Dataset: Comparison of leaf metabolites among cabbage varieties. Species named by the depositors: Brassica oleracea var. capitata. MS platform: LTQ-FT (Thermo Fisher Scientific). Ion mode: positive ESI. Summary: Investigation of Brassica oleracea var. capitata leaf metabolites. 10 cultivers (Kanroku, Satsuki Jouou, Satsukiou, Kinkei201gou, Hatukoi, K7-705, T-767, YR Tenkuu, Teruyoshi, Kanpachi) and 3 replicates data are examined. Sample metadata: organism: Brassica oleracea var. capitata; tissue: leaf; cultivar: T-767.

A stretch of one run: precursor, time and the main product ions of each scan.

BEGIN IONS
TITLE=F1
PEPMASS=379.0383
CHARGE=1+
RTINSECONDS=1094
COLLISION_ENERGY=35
309.9969 317
310.9836 999
END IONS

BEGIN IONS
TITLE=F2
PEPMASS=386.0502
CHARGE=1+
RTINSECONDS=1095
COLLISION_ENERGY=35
208.9692 89
240.0419 65
256.9656 999
311.0943 96
END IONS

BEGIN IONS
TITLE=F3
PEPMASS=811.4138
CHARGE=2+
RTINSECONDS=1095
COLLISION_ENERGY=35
666.1745 146
680.1589 619
680.9931 131
722.7213 140
736.3354 462
737.0560 999
788.2719 220
788.9804 45
793.2099 74
794.0858 45
801.9231 95
1065.4250 72
1066.4839 82
1164.5715 144
1165.5818 172
1166.6881 52
1221.5321 52
1222.5522 80
END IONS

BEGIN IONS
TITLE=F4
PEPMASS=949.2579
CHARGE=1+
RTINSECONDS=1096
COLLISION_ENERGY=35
429.3438 195
501.3887 263
502.2584 205
523.1238 357
592.3455 999
635.6006 201
686.7337 262
691.9017 251
722.6761 856
740.9608 255
749.4154 532
754.0522 324
819.6017 201
841.4374 217
913.4110 583
920.9429 320
930.1550 359
931.5646 235
END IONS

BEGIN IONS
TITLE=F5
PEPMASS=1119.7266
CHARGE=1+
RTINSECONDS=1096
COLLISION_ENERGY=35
412.2209 934
510.8215 496
536.4340 999
END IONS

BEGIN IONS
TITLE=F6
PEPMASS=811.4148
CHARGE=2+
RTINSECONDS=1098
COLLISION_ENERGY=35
665.7786 71
666.3888 121
680.1304 700
680.9861 124
722.6985 182
727.7435 79
736.3166 655
737.1405 999
787.9694 165
788.6140 160
793.1342 102
793.9835 73
1065.5458 78
1066.4880 69
1164.5272 174
1165.6023 173
1221.5321 65
1222.6151 59
END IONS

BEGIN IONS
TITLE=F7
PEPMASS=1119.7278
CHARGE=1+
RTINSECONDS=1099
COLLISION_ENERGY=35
609.4634 999
END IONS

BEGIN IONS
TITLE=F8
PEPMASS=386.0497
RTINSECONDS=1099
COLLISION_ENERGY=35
209.0673 89
240.0216 85
257.0433 999
311.0302 113
341.2680 30
367.9173 32
END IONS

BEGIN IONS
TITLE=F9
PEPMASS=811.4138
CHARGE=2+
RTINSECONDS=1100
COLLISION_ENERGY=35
665.8553 52
666.4783 125
679.9532 277
680.5682 350
722.7989 112
727.8236 81
736.6606 999
737.5334 309
788.1857 188
788.8933 66
793.7407 78
802.0856 54
1065.3997 64
1066.4948 67
1164.5360 103
1165.5364 153
1166.5071 55
1222.5878 67
END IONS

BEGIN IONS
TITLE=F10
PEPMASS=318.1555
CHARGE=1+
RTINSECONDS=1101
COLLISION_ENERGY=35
112.1449 41
116.1048 31
139.1769 30
157.1983 260
158.1250 618
175.1693 999
201.2287 65
239.0802 35
240.2636 50
258.1211 296
259.3130 37
283.1633 33
284.1313 21
300.1645 982
301.1442 824
END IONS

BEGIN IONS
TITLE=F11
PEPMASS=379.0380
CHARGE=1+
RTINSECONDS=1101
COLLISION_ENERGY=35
310.0530 408
310.9596 999
END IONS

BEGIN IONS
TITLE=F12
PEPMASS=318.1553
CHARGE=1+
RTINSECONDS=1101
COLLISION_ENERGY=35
112.1430 29
144.1583 321
157.2021 205
175.1680 995
201.2191 28
240.2582 54
258.1422 256
283.0653 33
300.1702 999
301.1299 781
END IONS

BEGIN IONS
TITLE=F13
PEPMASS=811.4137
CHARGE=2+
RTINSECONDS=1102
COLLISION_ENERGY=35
666.2039 120
667.0181 67
679.8767 166
680.4825 559
723.0990 162
727.8182 49
736.7618 999
737.5143 343
788.3397 206
788.9636 116
793.6500 102
995.4609 37
1065.5830 42
1066.5837 78
1164.4282 64
1165.5737 179
1166.5212 49
1222.5590 72
END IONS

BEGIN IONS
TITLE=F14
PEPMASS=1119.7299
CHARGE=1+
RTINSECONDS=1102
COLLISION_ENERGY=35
1001.3219 577
1008.7427 999
1019.1260 874
END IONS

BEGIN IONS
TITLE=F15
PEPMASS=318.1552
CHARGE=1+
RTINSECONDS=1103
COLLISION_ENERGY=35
139.0947 25
144.0711 270
157.2018 228
158.1906 524
175.1658 999
201.1940 56
239.2209 42
240.1982 52
258.1710 277
259.1742 40
283.1810 27
300.1707 904
301.1666 845
END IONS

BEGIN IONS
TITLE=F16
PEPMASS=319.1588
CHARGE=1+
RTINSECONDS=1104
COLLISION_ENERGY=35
144.0994 285
145.1270 70
157.1908 225
158.1565 589
159.0905 76
175.1654 932
176.2016 156
201.1334 45
239.1505 26
240.1797 52
258.1143 263
259.1805 104
300.1566 824
301.1752 999
302.2321 284
END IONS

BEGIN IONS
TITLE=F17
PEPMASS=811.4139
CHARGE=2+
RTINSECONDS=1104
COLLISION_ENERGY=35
665.7314 44
666.3353 101
679.7422 228
680.5070 358
722.7711 99
727.8930 45
736.6614 999
737.5176 195
788.2406 219
788.9907 72
793.6703 53
801.7175 49
1065.4376 57
1066.6001 64
1164.5112 144
1165.6160 122
1221.4889 46
1222.5304 69
END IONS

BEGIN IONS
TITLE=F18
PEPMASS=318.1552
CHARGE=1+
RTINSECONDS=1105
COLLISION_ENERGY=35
112.1189 25
116.0785 23
139.1319 39
144.1205 380
157.1245 216
158.1285 641
175.1386 999
239.0584 34
240.2007 39
258.0353 300
259.0935 26
283.1428 34
300.1607 967
301.1645 812
END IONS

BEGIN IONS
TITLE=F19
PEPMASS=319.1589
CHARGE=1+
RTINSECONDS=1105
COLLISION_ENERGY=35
112.1519 36
139.1523 22
144.1375 295
145.1289 54
157.1909 203
158.1426 617
159.1575 70
175.1935 999
201.1444 52
239.2382 35
240.2874 41
258.1417 229
259.1937 95
283.0820 24
300.1938 811
301.1453 964
302.1397 205
END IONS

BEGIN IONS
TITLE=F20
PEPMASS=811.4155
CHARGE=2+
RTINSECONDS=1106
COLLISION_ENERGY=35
665.8100 57
666.5838 81
680.0590 471
681.0276 84
722.3974 69
723.0872 74
736.5830 999
737.4897 195
787.8146 72
788.5280 115
793.1821 66
793.9223 42
1065.4332 55
1066.4675 42
1164.5802 145
1165.5505 95
1221.6241 72
1222.5488 41
END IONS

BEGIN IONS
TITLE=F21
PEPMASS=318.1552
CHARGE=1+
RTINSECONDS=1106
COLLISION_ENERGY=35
139.1854 62
144.1393 279
157.1607 285
158.1890 588
175.1686 970
201.1843 53
239.2846 44
240.1872 28
258.1946 283
259.2940 40
300.1435 999
301.1781 760
END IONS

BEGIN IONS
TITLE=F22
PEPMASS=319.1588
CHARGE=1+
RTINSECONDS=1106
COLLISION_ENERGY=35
112.1485 42
139.1693 28
144.1081 224
145.1798 116
157.2036 187
158.1900 502
159.1449 159
175.1622 813
176.2086 275
201.1214 47
240.2662 27
241.1490 25
258.1188 175
259.1662 187
283.1769 22
300.2003 502
301.2036 999
302.2593 471
END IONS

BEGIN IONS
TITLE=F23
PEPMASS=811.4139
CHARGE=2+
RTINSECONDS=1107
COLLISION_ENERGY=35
665.7833 53
666.5109 88
680.0845 532
681.0273 117
722.2648 41
723.0190 107
736.6380 999
737.4533 222
788.1152 176
789.0854 56
793.6512 73
1065.4390 54
1066.4641 41
1164.5654 128
1165.6030 117
1166.6523 36
1221.5203 48
1222.4957 74
END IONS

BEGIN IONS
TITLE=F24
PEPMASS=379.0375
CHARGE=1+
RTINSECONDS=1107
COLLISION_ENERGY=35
310.0636 429
310.9720 999
END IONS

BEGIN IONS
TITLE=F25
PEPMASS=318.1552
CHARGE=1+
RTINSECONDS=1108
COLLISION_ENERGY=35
112.1367 50
139.0922 34
144.1713 300
157.1018 186
158.0794 588
175.2206 999
201.2237 66
239.1600 53
240.1293 50
258.1451 285
283.1241 28
300.1513 939
301.1375 765
END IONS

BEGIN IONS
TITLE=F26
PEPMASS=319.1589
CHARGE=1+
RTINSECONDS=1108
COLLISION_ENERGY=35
112.1415 29
139.0958 22
144.1027 227
145.0636 112
157.1505 182
158.1655 537
159.1661 155
175.1387 804
176.1674 263
201.1348 47
240.2254 49
241.2210 25
258.1580 134
259.1051 154
300.1695 476
301.1627 999
302.2106 491
END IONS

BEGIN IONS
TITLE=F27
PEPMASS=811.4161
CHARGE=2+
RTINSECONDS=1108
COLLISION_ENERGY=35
666.1352 132
680.0886 495
681.0204 116
722.6602 139
727.6910 54
736.6121 999
737.4805 265
788.1460 170
789.1143 42
793.6257 91
801.7200 58
994.4514 37
1065.5259 73
1066.4761 48
1164.4905 161
1165.5238 144
1221.5520 61
1222.5568 58
END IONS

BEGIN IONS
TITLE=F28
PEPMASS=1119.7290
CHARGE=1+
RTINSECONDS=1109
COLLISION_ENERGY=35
682.9663 999
765.1115 235
827.4099 272
895.5785 880
915.1868 133
915.7932 392
994.6578 464
1061.7615 207
END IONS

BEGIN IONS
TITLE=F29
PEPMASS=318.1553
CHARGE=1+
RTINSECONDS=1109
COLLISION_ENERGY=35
115.1371 20
130.1397 25
139.1494 31
144.1502 321
157.1508 205
158.1519 608
175.1706 978
201.2174 35
239.1554 53
240.2028 36
257.0845 21
258.1581 282
259.1469 45
300.1736 999
301.2242 850
END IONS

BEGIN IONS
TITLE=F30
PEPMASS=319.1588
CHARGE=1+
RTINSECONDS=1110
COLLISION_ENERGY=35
112.1370 32
144.1227 252
145.1586 79
157.1975 202
158.1335 574
159.2036 103
175.1666 878
176.1665 216
201.1575 57
240.1601 47
241.1451 21
258.1829 199
259.2509 139
300.1516 700
301.1180 999
302.1595 381
END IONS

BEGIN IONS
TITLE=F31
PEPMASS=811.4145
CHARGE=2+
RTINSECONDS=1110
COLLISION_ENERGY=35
665.8383 41
666.5159 98
679.7718 157
680.5278 473
722.4997 46
723.1287 131
736.6887 999
737.5103 270
788.2972 178
793.6960 96
802.0231 42
995.5032 38
1065.5498 55
1066.5276 67
1164.5974 121
1165.6053 160
1166.5575 51
1222.6353 58
END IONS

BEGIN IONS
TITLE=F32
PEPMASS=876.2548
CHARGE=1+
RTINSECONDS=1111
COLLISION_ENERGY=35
351.0866 161
368.9655 504
439.1087 42
530.9030 999
652.1135 96
744.6281 31
END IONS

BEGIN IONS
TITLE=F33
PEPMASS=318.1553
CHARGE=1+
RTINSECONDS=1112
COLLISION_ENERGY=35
144.1541 253
157.1439 190
175.1512 968
201.1091 45
240.2399 54
258.1135 278
259.2714 23
283.1239 25
300.1552 999
301.1475 805
END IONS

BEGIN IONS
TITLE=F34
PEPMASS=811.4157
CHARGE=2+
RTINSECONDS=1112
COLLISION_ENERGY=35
665.7557 73
666.5132 73
680.1276 498
681.0477 119
722.7017 128
736.6555 999
737.4572 240
787.8762 66
788.5500 162
793.1444 51
794.0801 59
994.3984 47
1065.4886 60
1066.4856 44
1164.5371 151
1165.5801 115
1221.4910 60
1222.6577 62
END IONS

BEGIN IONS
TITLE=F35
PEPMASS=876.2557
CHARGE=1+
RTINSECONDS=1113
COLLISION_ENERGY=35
345.6540 29
351.0607 213
369.0785 702
439.0311 37
530.9996 999
652.0214 58
714.0003 23
730.4199 33
END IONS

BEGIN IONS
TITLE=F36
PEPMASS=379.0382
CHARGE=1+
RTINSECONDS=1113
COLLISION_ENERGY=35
310.0037 323
310.9528 999
END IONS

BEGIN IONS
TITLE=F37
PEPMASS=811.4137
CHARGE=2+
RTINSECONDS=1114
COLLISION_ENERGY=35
666.1376 134
666.7974 50
680.1638 634
681.0810 123
722.6989 158
727.8929 62
736.6336 999
737.4603 322
788.1267 183
788.8718 72
794.0585 64
1065.4253 66
1066.5569 48
1164.5604 128
1165.5416 139
1166.5366 58
1221.5920 53
1222.6021 55
END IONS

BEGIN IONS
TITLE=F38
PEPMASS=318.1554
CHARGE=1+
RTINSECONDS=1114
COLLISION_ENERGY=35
112.1511 43
116.1282 28
140.1580 21
144.0741 342
157.1288 241
158.1203 673
201.1477 59
239.1762 37
240.2546 53
258.0648 274
259.0730 33
283.2678 33
300.1485 999
301.1944 874
END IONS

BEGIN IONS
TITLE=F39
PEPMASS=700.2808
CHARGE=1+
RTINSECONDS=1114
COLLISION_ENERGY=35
204.8312 178
235.0616 999
271.2763 51
291.0151 52
308.3381 47
323.3229 159
341.0701 969
357.3977 50
358.8887 95
478.5320 47
520.1979 253
554.2798 64
570.0917 38
596.6035 55
629.0914 46
646.0072 36
664.7448 44
669.6841 36
END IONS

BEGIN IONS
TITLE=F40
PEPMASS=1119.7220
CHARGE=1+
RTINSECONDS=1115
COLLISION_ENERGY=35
798.1315 999
819.1184 128
830.4105 668
1026.9758 940
END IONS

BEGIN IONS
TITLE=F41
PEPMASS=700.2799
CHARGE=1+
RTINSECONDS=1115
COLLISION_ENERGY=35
205.0579 100
235.0543 999
271.2475 75
276.3441 29
291.2242 138
310.9357 31
323.1701 82
341.1624 920
357.2379 27
358.1544 32
358.7867 158
493.2801 28
520.4080 232
554.1516 67
558.7656 46
595.7780 35
681.4532 52
682.1495 95
END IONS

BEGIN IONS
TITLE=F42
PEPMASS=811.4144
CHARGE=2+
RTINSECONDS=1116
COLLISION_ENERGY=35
666.4103 116
680.1926 544
680.9575 150
722.6863 112
723.5572 66
728.0508 51
736.4167 329
737.0254 999
737.9980 60
788.3796 202
793.2686 88
794.0447 55
1066.4673 76
1164.4988 96
1165.5496 197
1166.5812 61
1221.5438 51
1222.5498 64
END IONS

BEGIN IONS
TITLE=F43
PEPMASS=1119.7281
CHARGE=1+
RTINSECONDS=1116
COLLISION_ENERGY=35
665.3035 907
683.4159 537
753.1510 999
1101.5969 658
END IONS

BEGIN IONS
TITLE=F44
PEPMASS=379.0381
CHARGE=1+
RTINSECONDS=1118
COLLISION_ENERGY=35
309.9866 290
310.9586 999
END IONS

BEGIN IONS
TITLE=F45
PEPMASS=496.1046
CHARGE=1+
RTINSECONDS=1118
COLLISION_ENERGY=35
235.1119 46
274.3372 92
398.3870 142
399.0605 310
407.6902 80
419.7011 70
437.1398 47
442.3238 84
449.3659 97
450.3209 118
452.2886 76
468.2321 52
477.4559 134
478.2519 622
479.0045 999
479.7543 96
488.5313 80
493.9622 94
END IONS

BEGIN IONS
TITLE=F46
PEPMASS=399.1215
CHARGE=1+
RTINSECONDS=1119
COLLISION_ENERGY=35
160.1137 269
237.0096 999
279.1617 26
END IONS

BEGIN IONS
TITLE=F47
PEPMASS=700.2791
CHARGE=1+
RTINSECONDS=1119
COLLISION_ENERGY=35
204.8303 45
211.2465 93
217.1283 100
235.1166 962
271.0980 115
323.0599 128
340.3781 50
341.2207 999
490.5128 109
519.3308 88
520.3735 122
537.8915 80
548.5895 69
668.6295 72
673.8106 91
677.4001 70
681.6000 81
682.3121 79
END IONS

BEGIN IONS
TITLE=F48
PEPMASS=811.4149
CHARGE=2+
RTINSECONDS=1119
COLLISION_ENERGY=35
666.1487 163
680.1224 500
681.0090 119
722.7294 146
727.7144 44
736.6396 999
737.4771 235
788.1429 197
789.1426 65
793.5970 103
994.4564 50
1065.5675 63
1066.5223 46
1164.5918 146
1165.5759 143
1166.5762 45
1221.6428 58
1222.5699 69
END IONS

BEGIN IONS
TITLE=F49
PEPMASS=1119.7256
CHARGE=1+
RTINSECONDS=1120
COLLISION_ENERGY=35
522.4672 999
1086.4159 552
END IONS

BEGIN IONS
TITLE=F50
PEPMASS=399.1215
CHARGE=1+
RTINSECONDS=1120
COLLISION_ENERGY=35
160.0587 266
237.0678 999
279.1061 28
END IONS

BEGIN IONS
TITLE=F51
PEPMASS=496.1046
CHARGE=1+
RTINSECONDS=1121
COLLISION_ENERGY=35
154.9114 43
168.0789 188
244.1830 46
271.1003 45
312.2673 119
324.8997 114
327.1260 41
375.0422 369
376.9141 28
380.1295 28
398.9538 848
407.1572 25
432.0637 121
450.2561 185
462.1231 96
475.5472 59
478.2614 676
479.1896 999
END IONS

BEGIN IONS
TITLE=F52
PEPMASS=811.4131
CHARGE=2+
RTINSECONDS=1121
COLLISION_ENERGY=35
665.7593 72
666.4842 94
680.1061 510
681.0104 64
722.4653 60
723.1351 78
736.6189 999
737.3987 195
787.9736 115
788.6171 93
793.4973 44
801.7123 59
1065.5137 73
1066.4955 49
1164.5393 135
1165.5769 98
1221.6199 82
1222.6891 46
END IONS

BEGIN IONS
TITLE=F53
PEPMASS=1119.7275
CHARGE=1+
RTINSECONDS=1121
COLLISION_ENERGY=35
499.4628 999
927.0007 557
END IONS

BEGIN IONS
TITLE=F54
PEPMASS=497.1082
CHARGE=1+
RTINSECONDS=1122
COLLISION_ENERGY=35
237.2571 72
318.2317 192
326.0010 116
350.1449 94
375.1131 277
376.3498 85
398.2931 68
399.8357 332
426.2489 114
433.4067 241
438.2222 75
445.9512 331
451.8840 84
464.9588 70
478.8522 999
479.7964 220
480.4670 218
481.1186 147
END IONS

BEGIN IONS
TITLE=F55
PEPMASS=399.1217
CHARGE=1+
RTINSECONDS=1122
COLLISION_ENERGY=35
160.1193 261
237.0472 999
279.0240 25
END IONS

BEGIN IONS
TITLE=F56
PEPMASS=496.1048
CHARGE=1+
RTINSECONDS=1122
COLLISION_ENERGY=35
248.0588 36
287.1924 50
304.9868 43
316.1087 28
321.2150 41
330.1261 62
357.2026 50
375.1921 33
393.2284 150
398.9348 481
449.7484 30
460.0847 138
466.2843 27
467.9791 22
478.7258 999
479.5414 63
END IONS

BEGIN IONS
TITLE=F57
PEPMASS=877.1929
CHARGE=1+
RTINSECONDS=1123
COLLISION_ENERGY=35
368.7816 330
370.2622 233
496.8851 324
530.9283 489
532.1705 999
537.5261 650
637.6308 188
652.0389 254
699.1177 169
713.4927 178
714.6660 739
753.9363 318
789.4810 614
796.7180 490
840.4544 227
852.1873 445
853.8688 407
858.9528 528
END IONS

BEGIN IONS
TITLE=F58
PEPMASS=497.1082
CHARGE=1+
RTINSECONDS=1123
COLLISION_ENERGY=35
160.1934 276
200.9911 100
227.1956 130
318.2179 79
324.1832 80
331.3976 102
350.3765 89
376.2043 84
390.4309 99
399.2169 200
399.9929 588
415.6847 151
422.8405 91
447.3570 87
453.3011 132
465.7626 170
479.1024 999
480.1623 550
END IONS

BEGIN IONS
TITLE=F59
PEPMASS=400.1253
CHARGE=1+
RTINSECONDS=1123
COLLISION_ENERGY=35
160.1539 178
161.1849 289
237.0657 655
238.1444 999
280.2226 50
364.1516 20
382.0472 59
END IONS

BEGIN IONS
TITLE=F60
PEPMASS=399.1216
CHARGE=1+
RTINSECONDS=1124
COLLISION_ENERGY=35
160.0906 251
237.0309 999
279.1575 28
END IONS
